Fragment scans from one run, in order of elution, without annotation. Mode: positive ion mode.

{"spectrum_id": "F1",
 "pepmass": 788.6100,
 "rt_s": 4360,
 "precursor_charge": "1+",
 "peakList": [[184.0120,1.000],[603.6042,0.285],[647.5669,0.048],[771.2066,0.048]]}

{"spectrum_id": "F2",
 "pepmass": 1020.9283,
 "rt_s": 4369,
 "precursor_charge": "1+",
 "peakList": [[663.7406,0.125],[673.7385,0.404],[696.6510,0.043],[719.8668,0.103],[721.8027,0.147],[935.6788,0.129],[1002.9299,0.101],[1003.9772,1.000],[1004.7662,0.055]]}

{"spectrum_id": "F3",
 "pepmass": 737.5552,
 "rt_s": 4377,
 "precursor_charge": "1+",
 "peakList": [[163.0905,0.066],[184.0863,0.246],[185.0792,0.067],[194.0417,0.079],[213.1152,0.082],[233.1161,0.157],[249.2647,0.105],[263.2830,0.713],[313.2286,0.082],[349.3493,0.089],[369.4015,0.071],[401.7299,0.090],[423.4882,0.156],[429.3795,0.087],[453.5376,0.089],[466.4608,0.066],[473.2550,0.116],[475.3911,0.196],[519.4413,0.162],[587.4310,0.069],[591.5676,0.177],[595.5104,0.068],[597.4177,0.066],[601.6536,0.203],[613.5607,0.124],[650.6937,0.080],[663.5866,1.000],[664.5781,0.269],[677.4561,0.086],[681.4051,0.202],[691.6204,0.088],[693.6573,0.081],[694.6368,0.079],[704.8495,0.131],[719.6576,0.778],[720.6615,0.520]]}

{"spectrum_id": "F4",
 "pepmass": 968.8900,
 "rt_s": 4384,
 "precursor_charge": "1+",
 "peakList": [[287.0990,0.054],[321.2741,0.042],[346.2048,0.041],[598.4653,0.045],[600.5776,0.108],[601.6967,0.050],[621.7716,0.168],[622.6737,0.252],[623.7342,0.179],[627.5342,0.100],[630.6283,0.062],[640.1196,0.084],[647.8407,0.044],[669.6978,0.053],[671.9504,0.042],[688.8810,0.052],[689.6790,0.046],[695.7664,0.071],[701.8330,0.058],[712.6362,0.087],[832.7766,0.113],[877.6544,0.064],[883.7780,0.045],[884.9596,0.059],[934.1426,0.044],[950.9670,0.321],[951.9964,1.000]]}

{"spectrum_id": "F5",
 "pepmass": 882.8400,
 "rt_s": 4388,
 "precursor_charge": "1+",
 "peakList": [[552.5536,0.106],[553.5917,0.103],[579.5869,0.250],[580.5933,0.854],[581.5871,1.000],[607.6374,0.087],[608.6439,0.373],[609.6226,0.441]]}

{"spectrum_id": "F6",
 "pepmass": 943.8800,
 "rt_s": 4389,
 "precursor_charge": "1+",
 "peakList": [[341.0563,0.011],[391.3055,0.015],[493.8149,0.017],[547.5937,0.012],[592.5879,0.011],[593.6514,0.017],[594.6761,0.037],[602.5288,0.015],[603.7501,0.014],[613.6199,0.037],[629.6661,0.017],[642.8494,0.011],[656.6467,0.022],[658.8336,0.018],[659.6727,0.044],[660.6873,0.022],[661.5421,0.034],[662.4650,0.023],[663.8499,0.024],[681.1818,0.018],[685.7614,0.028],[687.4625,0.100],[760.5391,0.020],[773.3505,0.015],[774.6169,0.018],[821.8800,0.020],[842.6954,0.020],[855.8519,0.013],[856.6931,0.015],[858.9129,0.011],[885.8604,0.014],[899.5518,0.013],[925.3456,0.031],[926.4392,0.101],[927.0417,0.214],[943.8716,1.000]]}

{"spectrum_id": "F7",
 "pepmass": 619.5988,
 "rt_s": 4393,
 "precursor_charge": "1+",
 "peakList": [[135.1263,0.082],[137.1033,0.041],[149.0551,0.048],[151.0699,0.063],[163.1676,0.056],[165.1007,0.069],[191.1490,0.058],[205.2259,0.078],[219.2739,0.069],[233.1793,0.079],[247.2501,0.049],[261.2404,0.058],[265.2394,0.073],[279.3155,0.057],[281.3438,0.066],[297.3430,0.094],[337.4125,0.053],[345.3513,0.463],[363.3575,1.000],[373.3838,0.199],[391.3983,0.343],[601.6865,0.040]]}

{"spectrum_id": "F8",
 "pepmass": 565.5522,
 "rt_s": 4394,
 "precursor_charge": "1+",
 "peakList": [[113.1492,0.116],[123.0935,0.065],[127.1046,0.148],[141.1590,0.193],[151.1509,0.077],[155.1191,0.275],[165.1637,0.051],[169.0985,0.272],[179.2194,0.041],[183.1482,0.220],[197.1583,0.221],[211.2448,0.093],[225.1452,0.106],[239.2008,0.107],[253.2587,0.463],[257.2696,0.092],[281.3497,0.235],[297.2656,0.459],[309.2559,1.000],[310.1821,0.047],[325.3597,0.042],[337.4075,0.087],[341.3919,0.060],[547.5355,0.114],[548.3824,0.130]]}

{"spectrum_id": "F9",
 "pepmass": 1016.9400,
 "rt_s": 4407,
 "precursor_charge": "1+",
 "peakList": [[603.6801,0.188],[604.5825,0.491],[605.5804,0.402],[606.5937,0.056],[607.5723,0.059],[632.5969,0.105],[633.6136,0.099],[688.7519,0.138],[689.6989,0.152],[714.7623,0.062],[715.7200,0.266],[716.7251,0.759],[717.7105,1.000],[999.9626,0.601]]}

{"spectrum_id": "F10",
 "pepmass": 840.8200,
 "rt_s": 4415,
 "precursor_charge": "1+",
 "peakList": [[184.0934,0.084],[235.9336,0.379],[311.2814,0.053],[457.1940,0.051],[517.3947,0.047],[539.6821,0.138],[551.6202,0.095],[552.6374,0.223],[553.6522,0.129],[565.6291,0.230],[566.6778,0.632],[567.6425,0.762],[580.5317,0.059],[581.8049,0.074],[585.5439,0.146],[586.5181,0.050],[605.7025,0.064],[606.7336,0.051],[655.6182,1.000],[656.6320,0.136],[658.7617,0.052],[659.5880,0.068],[660.8839,0.070],[663.8301,0.064],[677.5580,0.115],[678.8044,0.080],[725.4343,0.244],[726.4940,0.078],[753.6968,0.061],[755.7755,0.121],[756.6522,0.170],[781.7241,0.498],[782.6881,0.251],[805.8438,0.080],[822.9030,0.292],[823.7859,0.260]]}

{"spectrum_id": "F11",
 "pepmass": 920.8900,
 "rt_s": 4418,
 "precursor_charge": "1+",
 "peakList": [[287.1358,0.131],[331.9441,0.152],[521.4641,0.148],[549.6064,0.327],[551.4731,0.242],[573.3361,0.121],[575.5768,0.221],[577.6056,0.211],[583.5200,0.129],[591.7360,0.153],[595.0048,0.182],[605.6328,0.375],[614.8303,0.159],[617.9124,0.147],[619.6947,0.802],[620.6478,0.257],[621.6810,0.532],[622.7678,0.164],[632.7784,0.179],[633.6828,0.345],[639.5471,0.189],[647.7138,0.650],[649.4594,0.226],[660.6031,0.267],[661.8333,0.390],[664.6126,0.237],[667.5349,0.117],[669.5502,0.190],[710.5017,0.129],[784.7416,1.000],[789.6593,0.156],[835.7558,0.417],[887.6268,0.132],[902.8458,0.429],[903.8587,0.882],[913.1710,0.262]]}

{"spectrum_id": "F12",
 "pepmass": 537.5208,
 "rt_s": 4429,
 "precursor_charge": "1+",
 "peakList": [[127.1478,0.051],[225.2863,0.127],[239.2412,0.086],[263.2748,0.129],[281.2297,0.475],[282.1309,0.094],[504.0956,0.142],[505.1847,0.078],[520.0453,1.000],[521.1707,0.268],[537.5270,0.218]]}

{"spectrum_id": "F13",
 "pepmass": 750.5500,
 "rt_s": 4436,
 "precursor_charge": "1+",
 "peakList": [[359.2820,0.055],[361.2202,0.179],[364.2357,1.000],[365.2151,0.070],[387.3106,0.434],[390.2551,0.748],[392.3054,0.270],[609.6429,0.112],[732.5995,0.302]]}

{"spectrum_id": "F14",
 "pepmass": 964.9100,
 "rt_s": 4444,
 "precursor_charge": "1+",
 "peakList": [[551.5688,0.057],[552.5823,0.091],[553.5361,0.047],[577.5670,0.237],[578.5640,0.719],[579.5651,0.654],[580.5710,0.153],[581.5988,0.127],[606.6005,0.107],[607.5798,0.118],[661.7338,0.061],[662.6910,0.244],[663.6756,0.434],[664.6843,0.600],[665.6860,0.760],[689.7348,0.122],[690.6954,0.643],[691.7139,1.000],[947.9340,0.245]]}

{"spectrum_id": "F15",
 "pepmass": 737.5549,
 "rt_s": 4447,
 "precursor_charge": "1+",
 "peakList": [[171.1609,0.086],[176.9353,0.089],[184.0629,0.315],[185.1040,0.150],[199.1140,0.105],[263.2602,1.000],[276.7722,0.088],[295.2834,0.103],[301.2967,0.249],[313.2445,0.131],[319.9316,0.111],[339.3090,0.128],[369.2490,0.095],[376.2513,0.166],[377.4021,0.088],[378.2668,0.096],[397.3351,0.098],[405.3909,0.154],[412.3481,0.082],[425.3749,0.133],[475.4041,0.391],[519.3295,0.161],[596.4567,0.114],[597.4327,0.125],[601.5863,0.104],[607.8303,0.083],[611.4775,0.128],[613.8442,0.442],[663.5868,0.736],[664.4885,0.113],[669.5394,0.091],[677.5328,0.125],[691.8601,0.113],[701.7057,0.124],[719.7114,0.677],[720.6559,0.270]]}

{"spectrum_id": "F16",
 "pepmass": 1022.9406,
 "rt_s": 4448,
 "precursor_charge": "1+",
 "peakList": [[675.7847,0.281],[677.8070,0.055],[701.4292,0.066],[721.8651,0.074],[735.8242,0.047],[1005.1523,0.073],[1006.0804,1.000]]}

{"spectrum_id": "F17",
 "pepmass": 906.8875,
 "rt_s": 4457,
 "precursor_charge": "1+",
 "peakList": [[283.0970,0.046],[286.9572,0.055],[551.5786,0.045],[577.6182,0.206],[579.6090,0.155],[603.6538,0.061],[604.6461,0.098],[605.5862,1.000],[606.6506,0.250],[607.6198,0.481],[632.9669,0.052],[633.5842,0.214],[647.5677,0.131],[821.6998,0.069],[847.5419,0.041],[889.9689,0.135]]}

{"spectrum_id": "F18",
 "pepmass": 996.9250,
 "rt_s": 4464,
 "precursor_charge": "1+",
 "peakList": [[611.8506,0.083],[649.7516,0.450],[699.9018,0.062],[723.7577,0.110],[737.7936,0.045],[911.9591,0.062],[978.9566,0.133],[980.0574,1.000]]}

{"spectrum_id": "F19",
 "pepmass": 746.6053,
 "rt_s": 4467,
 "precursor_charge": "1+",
 "peakList": [[184.0107,1.000],[605.5967,0.820],[703.4815,0.126]]}

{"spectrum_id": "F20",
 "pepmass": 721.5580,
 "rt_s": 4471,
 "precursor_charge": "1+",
 "peakList": [[184.0197,1.000],[185.0237,0.207],[580.5961,0.063],[595.4674,0.247],[597.4995,0.152],[606.5074,0.367],[661.5942,0.337],[703.8608,0.121],[704.5273,0.345]]}

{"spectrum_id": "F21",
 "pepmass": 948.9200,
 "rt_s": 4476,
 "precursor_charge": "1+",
 "peakList": [[303.1027,0.145],[310.3575,0.068],[311.3648,0.187],[343.0640,0.075],[484.3568,0.077],[519.5259,0.074],[526.3756,0.088],[551.5402,0.216],[563.4735,0.076],[565.5489,0.080],[570.5939,0.069],[579.8715,0.109],[591.5717,0.081],[593.5793,0.077],[603.6047,0.375],[605.8466,0.113],[607.5165,0.142],[611.6160,0.070],[619.7841,0.166],[629.5134,0.347],[636.8016,0.088],[638.7476,0.092],[647.6925,0.416],[648.8009,0.083],[649.6984,0.558],[661.7056,0.336],[663.9191,0.175],[664.5831,0.373],[667.8846,0.124],[675.7881,0.343],[678.4294,0.068],[689.6857,0.334],[703.7137,0.093],[864.5410,0.085],[931.1207,0.376],[931.9110,1.000]]}

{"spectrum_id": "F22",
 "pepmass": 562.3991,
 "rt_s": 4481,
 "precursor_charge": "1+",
 "peakList": [[142.0155,0.109],[149.0384,0.119],[155.0162,0.163],[183.0769,0.203],[205.1946,0.091],[213.2332,0.115],[236.2445,0.096],[239.1206,0.076],[256.3175,0.168],[266.1333,0.100],[295.2582,0.326],[311.3073,0.159],[320.6783,0.124],[322.2783,0.084],[325.2325,0.097],[326.2529,0.100],[337.2731,0.104],[338.4023,0.091],[353.3651,0.119],[383.2353,0.166],[390.3385,0.239],[415.4302,0.198],[443.4002,0.121],[463.1317,0.138],[474.5350,0.197],[475.7759,0.168],[477.4386,0.230],[506.2799,0.161],[514.8137,0.218],[517.3277,0.158],[518.5807,0.129],[527.3828,0.320],[532.3970,0.124],[543.6023,0.232],[544.5546,0.929],[545.4954,1.000]]}

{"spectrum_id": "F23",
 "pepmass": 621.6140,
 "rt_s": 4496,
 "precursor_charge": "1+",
 "peakList": [[141.1091,0.397],[155.2036,0.563],[179.2283,0.124],[193.2263,0.093],[197.0864,0.708],[198.2354,0.075],[211.1834,0.815],[221.1859,0.075],[235.2436,0.158],[239.2859,0.776],[240.1548,0.078],[253.2629,0.518],[257.2225,0.083],[267.2591,0.161],[281.2326,0.245],[285.3580,0.077],[291.3380,0.196],[297.3074,0.533],[325.3483,0.073],[337.4184,0.292],[341.4000,0.091],[347.3778,1.000],[353.3963,0.085],[356.3916,0.068],[363.1350,0.083],[364.3744,0.107],[385.4150,0.101],[393.3768,0.164],[480.3438,0.118],[495.3847,0.112],[519.5804,0.100],[523.7131,0.140],[565.4614,0.325],[578.3810,0.070],[603.5568,0.491],[604.5221,0.319]]}

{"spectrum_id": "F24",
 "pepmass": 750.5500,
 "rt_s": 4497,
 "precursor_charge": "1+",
 "peakList": [[266.3142,0.044],[361.3194,0.189],[364.2351,1.000],[365.3043,0.054],[387.3715,0.492],[390.2601,0.670],[392.3360,0.289],[609.5924,0.167],[707.6409,0.122],[732.5936,0.324]]}

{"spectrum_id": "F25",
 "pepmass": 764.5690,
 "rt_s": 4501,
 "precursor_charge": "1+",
 "peakList": [[184.0799,0.239],[185.1048,0.042],[378.2725,0.177],[387.2763,0.097],[493.4937,0.207],[578.5905,0.044],[579.7080,0.127],[623.5402,1.000],[633.8152,0.055],[705.5152,0.069],[721.5696,0.064],[746.6543,0.167],[747.6868,0.101]]}

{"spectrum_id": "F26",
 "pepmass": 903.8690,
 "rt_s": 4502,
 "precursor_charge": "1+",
 "peakList": [[551.5792,0.073],[579.6435,0.045],[591.7048,0.047],[603.6213,0.128],[604.6062,0.315],[619.6115,0.179],[621.7306,0.045],[647.6572,1.000],[886.8549,0.084]]}

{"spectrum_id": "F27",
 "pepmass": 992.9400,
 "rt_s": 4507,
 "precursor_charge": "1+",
 "peakList": [[577.5827,0.178],[578.5416,0.526],[579.6386,0.426],[580.5292,0.053],[581.5678,0.059],[605.5912,0.260],[606.6122,0.750],[607.6256,0.602],[608.7350,0.042],[663.7643,0.095],[664.7599,0.112],[665.7494,0.132],[689.7015,0.162],[690.7184,0.662],[691.7191,1.000],[692.7322,0.727],[693.7184,0.882],[717.8532,0.115],[718.7486,0.478],[719.7446,0.649],[975.9772,0.252]]}

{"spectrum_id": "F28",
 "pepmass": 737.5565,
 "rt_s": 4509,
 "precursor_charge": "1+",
 "peakList": [[184.1620,0.207],[186.1863,0.120],[245.1636,0.088],[263.2473,1.000],[265.3098,0.099],[301.2940,0.089],[378.3606,0.102],[379.3274,0.096],[425.4725,0.128],[457.3103,0.242],[466.5505,0.076],[473.3976,0.101],[475.4303,0.349],[476.4130,0.123],[509.8441,0.088],[519.4273,0.122],[539.4684,0.174],[547.4649,0.105],[591.8143,0.256],[601.5851,0.166],[602.7001,0.098],[607.5331,0.210],[613.6460,0.374],[639.7560,0.085],[650.6107,0.088],[663.6082,0.829],[664.7612,0.081],[679.5281,0.234],[683.6243,0.113],[694.6021,0.101],[696.0117,0.097],[701.7853,0.082],[707.7891,0.196],[718.8639,0.098],[719.7885,0.208],[720.8162,0.152]]}

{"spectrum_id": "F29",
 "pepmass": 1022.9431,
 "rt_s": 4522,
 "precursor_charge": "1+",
 "peakList": [[311.2155,0.056],[608.6868,0.068],[626.7013,0.103],[637.6286,0.076],[654.6412,0.078],[675.8403,0.052],[677.7827,1.000],[682.5152,0.055],[706.8769,0.050],[709.7791,0.045],[714.6284,0.087],[720.2025,0.055],[721.0037,0.049],[721.6674,0.062],[737.7382,0.094],[738.7847,0.073],[740.8873,0.172],[860.9991,0.053],[937.7753,0.068],[941.0795,0.050],[1005.3735,0.177],[1006.0960,0.325],[1007.3943,0.067]]}

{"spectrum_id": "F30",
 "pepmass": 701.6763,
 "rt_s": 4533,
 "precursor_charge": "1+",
 "peakList": [[177.1765,0.055],[179.1600,0.076],[184.0994,0.232],[191.1859,0.061],[193.2363,0.073],[221.1688,0.045],[233.1973,0.137],[275.3215,0.050],[289.3598,0.059],[293.3236,0.066],[303.0233,0.087],[307.3371,0.097],[323.2426,0.042],[333.3342,0.044],[337.3278,0.054],[347.3217,0.063],[363.3399,0.103],[364.2944,0.121],[365.2716,0.131],[373.3241,0.329],[387.4787,0.045],[389.4405,0.056],[391.3865,0.712],[405.2423,0.054],[417.4930,0.063],[419.4524,1.000],[461.3101,0.063],[538.7034,0.102],[570.6466,0.043],[603.5568,0.068],[619.6937,0.043],[642.6094,0.091],[651.7610,0.042],[666.5554,0.052],[683.6122,0.372],[684.6326,0.236]]}

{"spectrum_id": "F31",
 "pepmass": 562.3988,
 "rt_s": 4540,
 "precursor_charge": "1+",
 "peakList": [[119.0218,0.106],[163.1627,0.089],[217.2434,0.122],[223.0939,0.107],[227.1994,0.093],[232.2939,0.067],[253.1803,0.130],[255.2566,0.102],[277.3476,0.147],[279.3358,0.102],[289.2325,0.119],[310.2240,0.103],[320.0933,0.146],[339.0391,0.095],[340.2554,0.081],[341.2995,0.076],[376.4260,0.079],[380.3040,0.110],[382.4379,0.117],[404.0316,0.068],[413.6726,0.141],[443.4768,0.073],[461.4280,0.081],[466.5440,0.134],[475.4373,0.179],[476.1173,0.083],[477.3498,0.097],[478.4247,0.249],[502.3137,0.103],[518.3081,0.096],[526.3453,0.089],[535.3100,0.155],[543.8895,0.373],[544.5342,1.000],[545.3369,0.800],[553.5496,0.175]]}

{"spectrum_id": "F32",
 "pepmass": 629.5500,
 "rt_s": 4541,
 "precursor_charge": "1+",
 "peakList": [[163.1133,0.041],[203.1823,0.042],[267.2386,0.086],[271.2162,0.091],[289.2614,0.105],[341.3010,1.000],[342.2839,0.447],[343.3102,0.268],[345.3039,0.292],[611.5059,0.062],[612.5554,0.058]]}

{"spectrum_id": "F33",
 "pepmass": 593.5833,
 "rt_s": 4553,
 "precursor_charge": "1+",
 "peakList": [[113.1234,0.080],[127.1189,0.044],[141.0903,0.145],[155.1679,0.249],[169.1547,0.240],[183.2203,0.161],[197.2153,0.117],[211.2269,0.045],[239.2372,0.072],[243.1798,0.054],[253.2548,0.253],[255.1832,0.052],[267.2941,0.141],[291.3189,0.297],[309.3661,0.867],[310.3810,0.116],[325.3968,0.382],[337.3952,0.137],[415.0865,0.069],[427.7816,0.048],[459.0192,0.113],[467.4168,0.051],[565.8205,0.043],[575.4396,0.152],[576.7111,0.129],[577.3348,0.080],[582.4629,0.048],[585.1385,1.000]]}

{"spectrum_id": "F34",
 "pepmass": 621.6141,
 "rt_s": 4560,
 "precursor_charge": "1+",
 "peakList": [[127.1470,0.130],[133.0044,0.053],[139.1212,0.045],[141.1279,0.250],[155.1744,0.291],[169.2118,0.345],[197.1900,0.275],[207.1963,0.102],[225.2157,0.443],[226.2189,0.055],[239.3002,0.640],[253.2550,0.478],[267.2701,0.099],[281.2413,0.092],[291.2952,0.107],[293.2427,0.044],[297.3119,0.505],[307.8353,0.081],[347.4177,0.722],[365.3907,1.000],[390.3456,0.049],[393.4264,0.062],[462.2384,0.066],[496.9118,0.056],[520.4813,0.048],[536.1635,0.126],[565.6798,0.072],[577.5126,0.048],[599.5303,0.067],[603.6687,0.107],[604.6226,0.144]]}

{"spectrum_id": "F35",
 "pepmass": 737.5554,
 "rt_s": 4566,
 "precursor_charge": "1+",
 "peakList": [[162.9975,0.043],[183.0964,0.049],[184.0899,0.129],[241.2150,0.040],[263.2859,1.000],[275.1195,0.084],[303.2949,0.058],[309.2091,0.048],[319.3416,0.089],[351.3342,0.041],[383.3790,0.065],[397.1463,0.084],[435.2593,0.047],[475.3606,0.135],[507.4926,0.078],[521.4660,0.041],[529.5278,0.048],[579.6054,0.075],[591.6490,0.126],[601.5854,0.177],[608.3860,0.049],[613.6658,0.245],[625.5549,0.063],[636.6707,0.045],[643.6315,0.081],[663.6144,0.327],[664.7142,0.091],[677.4510,0.072],[681.4886,0.129],[709.5065,0.068],[719.0462,0.080],[719.7667,0.205],[720.6403,0.102],[721.2957,0.073]]}

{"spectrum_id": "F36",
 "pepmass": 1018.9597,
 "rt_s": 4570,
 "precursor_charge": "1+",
 "peakList": [[605.5978,0.900],[633.6982,0.230],[635.7032,0.041],[663.7415,0.087],[689.6804,0.157],[691.6895,0.179],[717.7227,1.000],[719.7397,0.636],[745.7749,0.145],[1002.0765,0.089]]}

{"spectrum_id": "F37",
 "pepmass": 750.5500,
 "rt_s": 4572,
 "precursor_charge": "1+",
 "peakList": [[184.0680,0.051],[359.3152,0.068],[361.3272,0.115],[364.2643,1.000],[365.3564,0.043],[387.2953,0.558],[390.3014,0.783],[392.3775,0.292],[609.5515,0.173],[626.7429,0.072],[707.6360,0.077],[732.6356,0.335]]}

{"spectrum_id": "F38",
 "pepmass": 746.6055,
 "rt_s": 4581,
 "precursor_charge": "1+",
 "peakList": [[184.0139,1.000],[605.6330,0.947],[703.6026,0.177]]}

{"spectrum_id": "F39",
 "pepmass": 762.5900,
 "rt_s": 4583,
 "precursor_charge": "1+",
 "peakList": [[184.0107,1.000],[184.9910,0.161],[185.9753,0.069],[378.2792,0.081],[577.5614,0.185]]}

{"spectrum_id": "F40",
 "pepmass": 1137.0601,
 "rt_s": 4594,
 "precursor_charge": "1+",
 "peakList": [[833.9379,0.061],[834.8542,0.240],[835.8442,0.310],[861.8684,0.094],[862.8926,0.644],[863.8895,1.000]]}

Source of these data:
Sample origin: Homo sapiens
Instrument: LTQ Orbitrap Velos
Preparation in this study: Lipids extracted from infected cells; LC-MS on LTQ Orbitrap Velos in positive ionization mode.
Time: 24 h post-infection
Dose: MOI 5
Treatment: icSARS-CoV infection
Method: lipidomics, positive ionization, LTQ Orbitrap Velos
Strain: 2B4
Material: cells
Dataset: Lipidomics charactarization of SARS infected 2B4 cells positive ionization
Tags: proteomics
